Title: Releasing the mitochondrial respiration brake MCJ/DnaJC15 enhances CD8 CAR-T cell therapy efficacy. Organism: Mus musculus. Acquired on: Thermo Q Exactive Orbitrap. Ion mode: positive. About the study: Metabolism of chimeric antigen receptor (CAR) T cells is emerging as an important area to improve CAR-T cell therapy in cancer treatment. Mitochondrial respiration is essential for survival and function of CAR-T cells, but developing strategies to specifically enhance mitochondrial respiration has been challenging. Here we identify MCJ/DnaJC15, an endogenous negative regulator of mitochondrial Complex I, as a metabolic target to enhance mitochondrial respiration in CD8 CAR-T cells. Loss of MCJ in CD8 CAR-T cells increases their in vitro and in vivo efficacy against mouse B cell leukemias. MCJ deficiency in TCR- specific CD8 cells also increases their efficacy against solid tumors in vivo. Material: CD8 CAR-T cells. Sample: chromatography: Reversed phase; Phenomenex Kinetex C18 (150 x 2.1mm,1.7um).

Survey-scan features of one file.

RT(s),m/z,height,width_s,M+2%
37,220.471,1.0e7,5,-
37,144.024,6.5e6,4,-
37,275.967,3.7e6,4,-
37,405.425,3.2e6,4,-
37,204.045,2.2e6,4,-
37,278.456,1.9e6,4,-
37,187.992,1.7e6,4,-
37,193.029,1.7e6,4,-
37,414.901,1.7e6,2,-
37,540.915,1.6e6,4,-
37,245.977,1.4e6,4,-
37,166.029,1.4e6,4,-
37,435.415,1.4e6,4,-
37,333.443,1.4e6,4,-
37,158.003,1.5e9,4,1
37,130.008,2.9e8,4,2
37,143.040,2.3e8,4,3
37,176.013,1.4e8,4,-
37,148.019,8.2e7,4,5
37,199.029,4.4e7,4,-
37,172.018,4.1e7,4,-
37,175.018,1.4e7,4,47
37,134.987,6.5e6,4,-
37,490.920,5.9e6,4,13
37,159.000,5.2e6,4,-
37,161.050,4.9e6,4,-
37,444.915,4.8e6,4,-
37,199.990,4.7e6,2,-
37,190.029,3.8e6,4,-
37,263.988,3.3e6,4,-
37,209.974,3.2e6,2,-
37,162.045,3.1e6,4,-
37,147.023,3.1e6,4,-
37,425.962,2.9e6,4,-
37,235.993,2.8e6,3,-
37,163.018,2.3e6,4,-
37,504.894,2.3e6,3,-
37,379.957,2.2e6,4,-
37,227.985,2.1e6,2,-
37,596.905,2.1e6,4,-
37,358.936,1.9e6,3,-
37,430.917,1.9e6,3,-
37,393.916,1.8e6,4,-
37,162.034,1.8e6,5,-
37,550.900,1.8e6,3,-
37,532.889,1.6e6,4,-
37,116.976,1.6e7,2,-
37,125.003,1.6e7,4,-
37,402.946,9.9e6,4,-
37,217.982,5.2e6,4,-
37,338.435,4.5e6,4,-
37,152.998,2.8e6,4,-
37,234.469,2.8e6,4,-
37,181.979,2.5e6,2,-
37,384.912,2.1e6,3,-
37,437.904,2.0e6,4,-
37,446.910,1.8e6,4,-
37,204.973,1.8e6,2,-
37,388.925,1.7e6,4,-
37,144.037,1.7e6,1,-
37,392.962,1.6e6,4,-
37,243.968,1.6e6,2,-
37,407.915,1.6e6,4,-
37,536.902,1.5e6,3,-
37,264.972,1.4e6,4,-
37,325.426,1.4e6,2,-
37,250.956,7.7e7,4,2
37,106.992,4.7e7,4,-
37,328.946,3.0e7,4,4
37,171.034,1.8e7,1,17
37,462.925,1.6e7,4,-
37,274.932,9.9e6,2,-
37,384.936,9.0e6,5,13
37,302.927,8.7e6,2,-
37,202.078,6.3e6,2,-
37,196.998,6.3e6,4,-
37,300.951,5.8e6,4,-
37,282.469,4.1e6,4,-
37,213.978,3.4e6,2,-
37,352.433,3.3e6,4,-
37,407.952,3.1e6,4,-
37,398.909,3.1e6,3,-
37,160.055,3.0e6,4,-
37,568.910,2.9e6,4,-
37,97.008,2.7e6,4,-
37,266.948,2.3e6,4,-
37,349.930,2.1e6,4,-
37,246.938,1.9e6,2,-
37,204.950,1.8e6,4,-
37,334.431,1.8e6,2,-
37,402.922,1.7e6,4,-
37,229.490,1.7e6,2,-
37,121.008,1.7e6,4,-
37,211.466,1.6e6,4,-
37,299.449,1.5e6,2,-
37,310.957,1.5e6,2,-
37,190.482,1.4e6,4,-
38,222.961,1.4e8,4,2
38,102.013,5.7e7,2,-
38,194.966,5.6e7,1,1
